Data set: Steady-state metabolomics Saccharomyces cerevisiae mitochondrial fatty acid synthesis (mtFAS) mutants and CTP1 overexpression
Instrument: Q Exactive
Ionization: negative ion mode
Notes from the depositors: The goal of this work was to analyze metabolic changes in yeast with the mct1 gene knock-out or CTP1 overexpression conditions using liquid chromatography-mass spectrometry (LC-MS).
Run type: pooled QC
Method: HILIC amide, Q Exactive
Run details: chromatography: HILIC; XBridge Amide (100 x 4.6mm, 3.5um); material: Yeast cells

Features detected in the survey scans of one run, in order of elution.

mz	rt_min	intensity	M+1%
145.052	11.13	7.6e6	10
131.037	11.13	7.5e6	6
157.052	11.13	7.0e6	-
148.052	11.13	6.8e6	-
144.057	11.13	5.6e6	-
134.036	11.13	5.4e6	-
159.068	11.13	4.8e6	-
90.010	11.13	4.7e6	-
136.052	11.13	4.3e6	-
116.026	11.13	4.1e6	-
89.015	11.13	3.4e6	-
119.025	11.13	3.4e6	-
160.052	11.13	3.4e6	-
173.047	11.13	3.3e6	-
156.057	11.13	3.3e6	-
146.036	11.13	3.3e6	-
162.067	11.13	3.3e6	-
187.063	11.13	3.2e6	-
146.073	11.13	3.2e6	-
198.079	11.13	3.2e6	-
133.052	11.13	3.2e6	-
123.057	11.13	3.0e6	-
183.068	11.13	2.9e6	-
113.036	11.15	8.6e6	-
91.030	11.15	1.1e7	-
120.057	11.15	8.1e6	-
105.046	11.15	5.7e6	-
107.037	11.15	5.2e6	-
134.037	11.15	4.8e6	-
121.052	11.15	3.8e6	-
163.063	11.15	3.7e6	-
92.026	11.15	3.4e6	-
150.067	11.15	3.2e6	-
107.025	11.15	3.1e6	-
131.047	11.16	1.5e7	-
114.020	11.16	1.0e7	6
320.987	11.16	1.0e7	-
133.014	11.16	9.8e6	-
113.036	11.16	8.5e6	-
71.014	11.16	4.0e6	-
322.982	11.16	4.0e6	12
158.010	11.16	3.8e6	-
171.068	11.18	6.1e6	-
157.052	11.18	5.8e6	12
131.037	11.18	5.2e6	-
134.036	11.18	4.2e6	-
116.026	11.18	3.0e6	-
83.025	11.19	5.4e6	-
274.961	11.19	1.1e7	-
83.025	11.20	4.4e6	-
133.014	11.22	1.1e7	-
113.036	11.22	7.6e6	-
129.020	11.22	4.0e6	-
176.039	11.22	4.0e6	-
85.030	11.22	2.8e6	-
91.030	11.22	1.0e7	6
120.057	11.22	8.2e6	-
157.052	11.22	8.1e6	7
171.068	11.22	7.7e6	10
131.037	11.22	7.3e6	4
145.052	11.22	7.2e6	7
105.046	11.22	6.5e6	6
148.052	11.22	6.3e6	-
144.057	11.22	5.5e6	-
159.068	11.22	5.3e6	10
134.036	11.22	5.1e6	6
107.037	11.22	4.7e6	-
90.010	11.22	4.1e6	-
136.052	11.22	4.1e6	8
116.026	11.22	4.1e6	-
124.052	11.22	3.9e6	-
122.036	11.22	3.9e6	-
163.063	11.22	3.8e6	-
121.052	11.22	3.6e6	-
187.063	11.22	3.6e6	-
133.052	11.22	3.4e6	-
160.052	11.22	3.4e6	-
183.068	11.22	3.4e6	-
162.067	11.22	3.3e6	-
123.057	11.22	3.3e6	-
147.068	11.22	3.3e6	-
198.079	11.22	3.1e6	-
150.067	11.22	3.1e6	-
146.073	11.22	3.1e6	-
156.057	11.22	3.0e6	-
186.079	11.22	2.9e6	-
107.025	11.22	2.9e6	-
173.047	11.22	2.9e6	-
89.015	11.22	2.9e6	-
104.036	11.22	5.3e6	-
154.062	11.24	7.0e6	-
274.961	11.24	6.6e6	-
343.019	11.24	4.8e6	-
158.010	11.24	4.1e6	-
115.004	11.26	1.1e7	-
91.030	11.27	9.5e6	5
83.025	11.27	6.0e6	4
120.057	11.27	5.7e6	-
105.046	11.27	5.1e6	-
145.052	11.27	4.8e6	-
148.052	11.27	4.8e6	-
171.068	11.27	4.7e6	-
157.052	11.27	4.6e6	-
131.037	11.27	4.4e6	-
134.036	11.27	4.0e6	-
107.037	11.27	3.7e6	-
136.052	11.27	3.5e6	5
124.052	11.27	3.5e6	6
122.036	11.27	3.2e6	8
159.068	11.27	3.0e6	12
144.057	11.27	2.9e6	-
116.026	11.27	2.8e6	-
274.961	11.30	4.0e6	-
343.019	11.30	3.4e6	-
133.014	11.30	7.2e6	-
120.057	11.31	6.7e6	-
145.052	11.31	5.9e6	-
171.068	11.31	5.6e6	-
83.025	11.31	5.5e6	4
131.037	11.31	5.4e6	-
105.046	11.31	5.3e6	6
157.052	11.31	5.0e6	-
134.036	11.31	4.3e6	-
159.068	11.31	3.9e6	-
144.057	11.31	3.8e6	-
116.026	11.31	3.2e6	-
162.068	11.31	2.8e6	-
121.052	11.31	2.8e6	-
91.030	11.32	9.0e6	7
132.057	11.32	8.9e6	8
83.025	11.32	5.2e6	5
274.961	11.33	4.5e6	-
133.014	11.34	1.3e7	-
133.034	11.34	7.4e6	-
129.020	11.34	4.0e6	-
158.010	11.34	3.6e6	4
117.020	11.37	2.9e6	-
316.116	11.38	5.1e6	11
113.036	11.38	3.5e6	-
365.051	11.38	3.3e6	-
316.116	11.42	4.4e6	-
117.020	11.44	2.9e6	-
75.009	11.44	2.8e6	-
133.015	11.45	1.3e7	-
98.025	11.45	5.9e6	4
132.057	11.46	1.0e7	7
120.057	11.46	6.8e6	8
83.025	11.46	6.7e6	-
171.068	11.46	5.9e6	10
148.052	11.46	5.5e6	-
145.052	11.46	5.4e6	8
105.046	11.46	5.3e6	-
134.036	11.46	5.1e6	-
157.052	11.46	4.8e6	9
159.068	11.46	4.1e6	8
122.036	11.46	4.0e6	-
163.063	11.46	3.2e6	9
160.052	11.46	3.1e6	6
150.067	11.46	3.1e6	6
133.052	11.46	2.8e6	-
162.067	11.46	2.8e6	9
121.052	11.46	2.8e6	-
91.030	11.46	1.0e7	6
131.037	11.46	4.9e6	-
144.057	11.46	3.7e6	-
116.026	11.46	3.5e6	7
92.026	11.46	2.9e6	-
83.025	11.49	3.8e6	-
117.020	11.50	3.2e6	-
134.895	11.51	3.3e6	-
365.051	11.52	3.3e6	-
133.015	11.53	1.3e7	-
91.030	11.54	1.1e7	5
132.057	11.54	9.7e6	8
83.025	11.54	7.1e6	-
145.052	11.54	5.6e6	-
105.046	11.54	5.2e6	-
157.052	11.54	5.0e6	-
171.068	11.54	5.0e6	11
124.052	11.54	4.2e6	-
131.037	11.54	4.1e6	-
107.037	11.54	4.0e6	5
136.052	11.54	3.8e6	-
144.057	11.54	3.8e6	-
159.068	11.54	3.7e6	-
116.026	11.54	3.0e6	-
123.057	11.54	2.9e6	-
163.063	11.54	2.9e6	-
150.067	11.54	2.8e6	-
134.895	11.55	3.3e6	-
91.030	11.58	1.1e7	6
132.057	11.58	9.5e6	8
83.025	11.58	7.9e6	3
145.052	11.58	6.1e6	7
105.046	11.58	5.5e6	-
148.052	11.58	5.4e6	-
134.036	11.58	5.1e6	7
107.037	11.58	4.2e6	-
122.036	11.58	4.1e6	-
136.052	11.58	3.7e6	-
